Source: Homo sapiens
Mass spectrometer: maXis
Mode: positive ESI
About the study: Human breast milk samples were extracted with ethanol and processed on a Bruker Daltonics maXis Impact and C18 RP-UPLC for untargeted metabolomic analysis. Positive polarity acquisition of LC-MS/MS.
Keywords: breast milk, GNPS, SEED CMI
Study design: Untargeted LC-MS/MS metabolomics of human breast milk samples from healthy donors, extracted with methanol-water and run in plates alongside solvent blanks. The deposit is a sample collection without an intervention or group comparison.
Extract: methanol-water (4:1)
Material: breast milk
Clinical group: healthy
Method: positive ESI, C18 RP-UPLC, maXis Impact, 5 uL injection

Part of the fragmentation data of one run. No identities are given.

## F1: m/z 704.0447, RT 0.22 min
abundant [30-100%]	365.105 362.096
low abundance [0-10%]	366.109 363.098 353.091 281.069 272.065

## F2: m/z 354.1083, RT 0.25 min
abundant [30-100%]	263.061 245.051 185.030 143.021
less abundant [10-30%]	347.081 305.072 299.065 276.059 257.046 246.052 221.048 204.038 203.038 199.044 187.050 179.019 174.042 173.033 171.027 169.030 167.024 163.044 161.028 155.020 150.035 145.032
low abundance [0-10%]	197.031 189.047

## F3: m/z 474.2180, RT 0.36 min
abundant [30-100%]	132.102 86.097
less abundant [10-30%]	145.048
low abundance [0-10%]	208.061 163.058 134.045 133.105 132.077 130.047 127.039

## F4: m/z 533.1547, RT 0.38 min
abundant [30-100%]	362.096 353.092 272.065 191.038
less abundant [10-30%]	344.087 321.048 281.071 279.038 263.059 200.044 182.033
low abundance [0-10%]	381.068 364.091 363.097 363.062 354.092 332.083 323.076 322.050 274.061 261.032 251.060 242.053 227.044 219.020 213.010 192.040 170.036

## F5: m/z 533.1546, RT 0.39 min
abundant [30-100%]	362.097 353.091 272.064 191.039
less abundant [10-30%]	363.097 344.089 321.051 281.072 263.061 200.045 182.033
low abundance [0-10%]	405.066 381.072 364.096 332.088 323.083 284.066 279.039 274.062 273.026 261.029 251.058 242.054 201.003 183.036 173.028 161.025 152.023

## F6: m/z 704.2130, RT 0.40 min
abundant [30-100%]	365.105
less abundant [10-30%]	362.097 163.060
low abundance [0-10%]	366.110 363.097 353.091 325.111 145.050

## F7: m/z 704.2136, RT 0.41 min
abundant [30-100%]	365.105
less abundant [10-30%]	362.096 163.060
low abundance [0-10%]	366.109 353.092 325.112 272.064 145.049

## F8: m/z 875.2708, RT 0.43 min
abundant [30-100%]	362.097
less abundant [10-30%]	533.156 363.100
low abundance [0-10%]	534.159 533.657 353.090

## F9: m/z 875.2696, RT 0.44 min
abundant [30-100%]	362.096
less abundant [10-30%]	533.155
low abundance [0-10%]	534.156 533.658 364.094 363.101 353.092

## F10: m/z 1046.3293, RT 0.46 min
abundant [30-100%]	533.153 362.097
less abundant [10-30%]	533.657 365.104
low abundance [0-10%]	534.160 364.094 363.101 343.125 325.113 163.061

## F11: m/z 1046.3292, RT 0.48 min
abundant [30-100%]	533.154 362.096
less abundant [10-30%]	533.657 365.106
low abundance [0-10%]	534.154 363.101 343.124 325.113 163.059

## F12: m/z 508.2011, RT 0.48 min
abundant [30-100%]	166.085 120.080
less abundant [10-30%]	167.089 121.084
low abundance [0-10%]	365.106 167.052 149.057 145.048 103.056

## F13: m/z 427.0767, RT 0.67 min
abundant [30-100%]	279.037 261.028
less abundant [10-30%]	280.042 262.031 237.025 203.024 201.006 189.008 185.010 140.990
low abundance [0-10%]	336.095 297.051 281.064 272.067 260.036 243.033 219.015 213.120 209.051 195.016 182.997 182.034 182.008 177.003 173.016 170.997 138.061 109.032

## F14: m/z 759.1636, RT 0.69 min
abundant [30-100%]	603.148 483.101 435.058 417.046 279.039
less abundant [10-30%]	604.141 484.108 437.062 419.046 418.043 393.069 321.044 262.029
low abundance [0-10%]	605.143 438.132 410.013 401.050 398.092 381.069 365.100 362.101 359.013 322.039 289.058 276.998 261.028 243.029 189.006

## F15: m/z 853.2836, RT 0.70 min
abundant [30-100%]	511.164 204.087
less abundant [10-30%]	512.172 366.137 365.104
low abundance [0-10%]	513.208 513.171 508.170 450.518 435.155 435.136 392.062 381.066 370.081 339.050 263.057 245.060 233.068 220.114 205.095 186.078 168.065 163.065 138.054 129.055 97.028

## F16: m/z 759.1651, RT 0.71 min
abundant [30-100%]	483.101 435.062 321.048 279.041
less abundant [10-30%]	604.143 603.135 484.108 417.042
low abundance [0-10%]	574.087 543.124 530.104 501.021 442.094 437.065 436.062 405.051 365.102 357.045 351.052 322.053 321.122 280.121 262.035 261.031 255.051 204.082 157.057 112.044

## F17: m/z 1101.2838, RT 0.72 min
abundant [30-100%]	759.164 603.146
less abundant [10-30%]	761.157 760.166 723.212 605.153 604.150 483.104 437.058 435.058 417.046 365.104
low abundance [0-10%]	730.198 724.187 699.623 606.192 587.578 552.650 525.056 497.039 485.122 484.108 478.053 436.072 419.052 363.100 362.093 362.035

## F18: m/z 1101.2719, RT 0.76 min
abundant [30-100%]	759.158 603.142
less abundant [10-30%]	761.168 760.165 723.204 604.147 483.096 435.060 365.109
low abundance [0-10%]	738.139 708.066 704.722 663.160 618.046 605.155 603.342 527.138 496.371 485.108 447.513 437.047 419.055 419.018 418.029 417.037 370.079 323.039 321.047

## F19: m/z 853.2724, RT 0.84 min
abundant [30-100%]	511.166
less abundant [10-30%]	512.167 366.136 365.108 204.085
low abundance [0-10%]	718.661 682.642 603.165 596.578 573.524 567.686 564.103 555.618 533.156 511.099 509.061 490.268 475.061 470.031 443.191 394.082 371.044 336.991 321.052 233.076 186.079 168.075 140.056

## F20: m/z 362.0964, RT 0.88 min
abundant [30-100%]	347.096 279.040 261.027 201.007 200.047 191.039 182.036 145.049 127.038 97.030
less abundant [10-30%]	353.093 321.052 305.089 297.050 263.031 243.021 233.975 231.017 219.016 170.997 170.029 161.010 152.020 146.018 137.016 99.982 98.979 85.028

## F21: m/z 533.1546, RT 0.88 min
abundant [30-100%]	362.097 353.093 191.039
less abundant [10-30%]	365.104 344.082 321.050 281.070 272.064 263.057 261.025 242.057 200.043 182.035
low abundance [0-10%]	363.099 355.940 333.054 332.082 302.075 298.083 279.035 273.030 257.057 179.043 170.998 170.036 164.024 145.051 126.025

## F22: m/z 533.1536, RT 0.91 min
abundant [30-100%]	362.095 272.062 200.043 191.036
less abundant [10-30%]	365.105 353.098 344.086 281.064 263.064 261.028 182.034
low abundance [0-10%]	381.074 364.063 363.086 354.099 332.078 322.050 303.039 293.072 279.042 273.033 251.061 237.028 231.015 211.937 192.041 186.107 164.031

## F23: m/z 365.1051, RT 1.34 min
abundant [30-100%]	365.108
less abundant [10-30%]	347.094
low abundance [0-10%]	342.091 279.036 275.157 263.019 236.008 229.923 209.951 206.984 203.050 203.026 200.000 198.965 193.030 185.033 177.006 170.083 136.077 133.969

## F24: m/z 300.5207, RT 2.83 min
abundant [30-100%]	197.104
less abundant [10-30%]	214.131 130.087
low abundance [0-10%]	286.204 285.205 268.175 260.196 253.159 251.155 239.898 229.072 215.132 198.109 196.150 196.127 180.076 172.111 169.131 155.079 147.112 138.057 136.079 127.088 122.967 115.085 112.090 101.069 84.082

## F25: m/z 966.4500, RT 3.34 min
abundant [30-100%]	966.451 655.326 542.244 540.265 524.234 473.225 344.182 326.171 310.177 308.159 231.096 213.087
less abundant [10-30%]	760.371 742.365 740.385 637.317 560.255 543.243 474.232 455.216 439.223 330.165 327.170 312.153 243.134 201.122 199.071 187.145

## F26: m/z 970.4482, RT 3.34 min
abundant [30-100%]	967.957 967.443 966.943 966.442 655.333 560.261 540.269 330.162 326.172 312.151 243.133 213.084
less abundant [10-30%]	948.942 785.348 613.317 542.247 541.271 524.236 473.221 455.216 413.203 344.180 310.181 308.158 298.174 231.092 215.143 183.150

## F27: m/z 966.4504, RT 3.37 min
abundant [30-100%]	966.450 655.329 637.320 540.269 524.231 473.223 455.216 326.170 310.177 231.097 213.089
less abundant [10-30%]	869.431 760.375 673.344 560.257 542.251 541.269 526.292 525.230 445.233 421.208 346.124 344.186 243.133 215.138 214.096 203.103 185.094

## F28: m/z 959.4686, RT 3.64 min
abundant [30-100%]	286.176
less abundant [10-30%]	287.179 211.143 183.148
low abundance [0-10%]	912.445 888.417 859.396 858.907 858.401 825.908 787.867 729.347 385.243 288.182 212.144 189.123 184.155 171.112 143.124 102.055

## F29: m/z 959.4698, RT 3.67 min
abundant [30-100%]	286.177
less abundant [10-30%]	287.179 211.143 183.149
low abundance [0-10%]	956.421 888.186 863.674 858.917 858.405 830.384 825.909 824.129 766.008 729.444 632.337 487.290 423.309 381.145 373.693 302.170 284.157 212.149 199.075 189.121 187.144 125.069 102.055 86.099

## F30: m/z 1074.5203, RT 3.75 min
abundant [30-100%]	287.179 286.177
less abundant [10-30%]	385.244 211.144 189.122 183.148
low abundance [0-10%]	1067.016 1049.523 1040.593 979.467 979.137 968.785 941.124 934.081 910.290 904.367 902.047 896.374 846.050 845.704 812.333 766.314 686.416 429.748 387.151 284.163 212.142 185.162

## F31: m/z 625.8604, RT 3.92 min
abundant [30-100%]	624.031 623.032 622.030
less abundant [10-30%]	541.010
low abundance [0-10%]	558.031 542.021 540.001 517.916 478.994 478.021 477.987 476.999 475.986 456.996 455.984 447.918 399.047 354.193 291.923 289.987 289.939 287.945 262.942 168.978 131.007 124.007

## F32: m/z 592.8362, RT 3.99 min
abundant [30-100%]	582.360 507.224 444.237 244.166 226.119 217.133 129.101 120.080
less abundant [10-30%]	583.362 574.832 484.791 357.251 341.147 339.203 296.169 268.129 245.127 227.122 214.130 199.108 198.124 197.126 197.104 185.093 181.096 171.112 169.133 115.086

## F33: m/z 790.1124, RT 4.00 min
abundant [30-100%]	790.111 753.444 640.372 582.364 507.219 244.166 226.120 217.134
less abundant [10-30%]	770.478 754.448 732.338 725.447 640.879 631.376 612.358 601.306 508.224 475.782 445.239 444.239 339.204 313.192 294.178 245.128 211.145 199.109 171.114 129.101

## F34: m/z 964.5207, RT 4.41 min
abundant [30-100%]	964.520 906.989 906.491 507.223 339.203 226.119
less abundant [10-30%]	960.474 907.499 850.953 850.446 849.951 846.419 845.412 737.391 732.324 656.382 621.306 508.225 454.265 454.232 441.253 392.201 341.145 340.207 328.168 294.183 229.154 197.132

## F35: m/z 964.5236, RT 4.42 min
abundant [30-100%]	964.527 906.996 454.265 339.204 226.118
less abundant [10-30%]	960.478 907.495 906.488 850.945 850.446 849.947 845.419 737.386 732.332 656.378 527.318 508.224 507.222 455.270 454.225 441.252 392.192 341.146 328.170 310.213 245.128 217.131 213.089

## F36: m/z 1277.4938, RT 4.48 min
abundant [30-100%]	366.139 204.088 168.066 138.055
less abundant [10-30%]	552.316 453.247 367.142 354.175 310.214 213.158 205.086 186.072 126.058
low abundance [0-10%]	1169.614 1145.652 933.515 732.269 566.330 468.203 425.254 424.299 395.303 355.192 226.122 211.141 185.164 183.145 144.063

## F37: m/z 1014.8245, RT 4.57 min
abundant [30-100%]	863.480 862.475 729.401 622.392 572.330 509.305 426.235 397.229 396.225 325.187 298.175 282.179 280.166 252.109 211.145 205.119 197.126 183.148 169.133 143.117
less abundant [10-30%]	973.534 666.361 572.828 566.328 519.267 448.229 413.733 136.075

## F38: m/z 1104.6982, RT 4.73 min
abundant [30-100%]	1072.563 1072.057 1071.559 566.327 473.238 437.218 410.239 340.163 268.166 226.119 211.144 183.149
less abundant [10-30%]	973.998 973.502 889.556 776.462 677.386 578.301 480.315 453.244 367.235 318.143 261.122 245.129 233.129 198.123 169.097 136.074

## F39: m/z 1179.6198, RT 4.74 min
abundant [30-100%]	776.471 636.299 578.299 566.332 523.325 480.314 473.236 465.214 453.242 443.296 437.219 410.241 367.233 344.195 340.161 324.229 318.147 282.178 245.126 233.126 226.115 217.132 211.144 183.149 136.074
less abundant [10-30%]	788.435 677.388 570.286

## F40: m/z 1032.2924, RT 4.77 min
abundant [30-100%]	410.243 340.162 268.164 226.118 211.144 183.151
less abundant [10-30%]	1030.539 1022.552 973.989 973.510 776.463 683.375 578.299 566.323 480.307 474.239 473.236 453.248 437.219 367.234 318.142 282.180 261.120 245.125 233.127 217.134 169.133 136.075

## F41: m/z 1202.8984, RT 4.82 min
abundant [30-100%]	410.239 367.238 268.164 244.165 226.119 211.146 183.149 169.099
less abundant [10-30%]	1167.607 943.494 890.561 788.431 683.373 584.304 578.301 566.330 523.320 465.215 453.245 445.243 436.254 340.164 318.144 316.200 310.209 261.121 245.125 136.076

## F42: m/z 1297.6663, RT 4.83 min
abundant [30-100%]	889.540 746.362 683.376 677.398 578.294 566.331 473.236 465.214 453.243 437.218 410.240 367.231 340.161 324.229 318.144 299.207 268.161 226.118 211.142 183.152 169.095
less abundant [10-30%]	1167.607 975.558 890.557 776.477 579.316 282.185 198.124

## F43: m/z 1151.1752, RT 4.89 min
abundant [30-100%]	584.806 584.306 566.323 473.237 453.244 410.238 367.235 340.161 268.165 226.119 211.143 183.149
less abundant [10-30%]	942.490 889.549 776.466 683.376 682.365 677.396 578.301 480.317 465.212 344.196 318.144 245.132 233.128 198.120 169.098 136.074

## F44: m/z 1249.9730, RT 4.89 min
abundant [30-100%]	226.118 211.146
less abundant [10-30%]	1167.598 1072.846 965.109 683.371 682.360 598.299 584.806 584.304 473.240 465.215 453.241 437.222 436.256 410.243 367.229 345.198 340.169 323.173 318.142 268.165 245.125 244.164 233.128 183.146 169.097 136.074

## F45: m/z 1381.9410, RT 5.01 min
abundant [30-100%]	436.255 268.166 226.117 183.148
less abundant [10-30%]	1143.647 1059.620 776.471 624.371 578.295 566.329 511.285 487.281 480.312 473.248 470.240 453.246 440.250 437.258 410.239 367.233 327.171 324.175 323.170 309.156 226.153 211.143 198.121 169.097

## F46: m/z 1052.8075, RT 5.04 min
abundant [30-100%]	226.118 211.143 183.149
less abundant [10-30%]	889.538 624.367 566.326 533.310 507.224 473.237 470.240 453.243 436.254 410.241 340.160 327.168 324.230 323.171 268.164 228.131 227.115 226.153 198.122 197.129 169.096 136.074 115.086 110.070
low abundance [0-10%]	729.403

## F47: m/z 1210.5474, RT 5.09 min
abundant [30-100%]	226.117 211.141 183.148
less abundant [10-30%]	784.951 598.306 552.318 473.233 453.247 436.254 344.199 340.163 323.167 282.183 268.168 233.129 226.153 217.133 198.124 169.135 110.071
low abundance [0-10%]	1143.631 1088.867 975.552 606.359 480.318 437.224 410.263 297.157

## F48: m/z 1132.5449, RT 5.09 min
abundant [30-100%]	226.118 211.144
less abundant [10-30%]	1060.631 776.465 624.368 598.305 566.326 453.250 437.256 436.250 425.252 410.242 356.187 354.178 340.173 339.244 339.203 327.163 324.174 282.183 268.161 227.123 198.124 183.149 169.132 136.074
low abundance [0-10%]	677.401 261.123

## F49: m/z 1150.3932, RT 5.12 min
abundant [30-100%]	436.253 323.171 226.118 211.145 203.119 198.123 183.149
less abundant [10-30%]	1144.649 1143.647 1059.618 946.532 862.471 785.434 697.368 624.370 598.309 578.308 511.284 470.244 453.246 438.307 282.182 257.125 227.117 226.150 197.127 169.134 155.117

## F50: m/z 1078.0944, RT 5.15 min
abundant [30-100%]	226.119 211.144 183.148
less abundant [10-30%]	697.371 640.363 624.380 598.305 511.296 507.221 470.263 453.234 452.288 448.228 436.258 410.238 354.174 340.162 327.168 324.231 323.169 268.126 217.130 198.124 197.127 184.152 169.133 136.077 115.085

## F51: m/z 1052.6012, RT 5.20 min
abundant [30-100%]	453.243 436.254 323.169 226.120 211.143 203.120 183.149
less abundant [10-30%]	890.018 873.560 697.378 624.372 598.298 511.283 493.280 470.258 410.238 354.178 342.187 340.161 257.123 227.122 217.132 212.144 205.118 198.123 197.130 169.133 110.071
